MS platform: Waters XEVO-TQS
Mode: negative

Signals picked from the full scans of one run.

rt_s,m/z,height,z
746,479.555,3.5e6,-
746,298.394,2.6e6,-
746,179.767,2.2e6,-
746,269.330,1.9e6,-
746,265.105,1.6e6,-
748,297.050,9.2e6,-
748,94.680,2.8e6,-
748,252.749,2.6e6,-
748,118.945,2.1e6,-
748,172.852,2.0e6,-
748,452.414,1.6e6,-
751,62.091,6.8e6,-
751,327.074,3.0e6,-
751,252.813,2.3e6,-
751,118.817,2.3e6,-
751,118.689,1.9e6,-
751,452.094,1.7e6,-
754,179.831,2.5e6,-
754,341.157,2.4e6,-
754,158.832,2.0e6,-
754,298.010,1.9e6,-
754,297.690,1.8e6,-
756,312.286,5.4e6,-
756,284.758,3.3e6,-
756,281.109,2.5e6,-
756,298.138,2.3e6,-
756,156.975,2.2e6,-
759,312.926,3.1e6,-
759,365.419,2.2e6,-
759,152.173,1.6e6,-
762,268.754,2.5e6,-
762,266.961,2.2e6,-
762,135.015,2.1e6,-
762,240.970,1.9e6,-
764,340.581,3.0e6,-
764,179.639,2.3e6,-
764,420.791,2.2e6,-
764,326.882,2.2e6,-
764,451.710,2.2e6,-
764,326.754,2.0e6,-
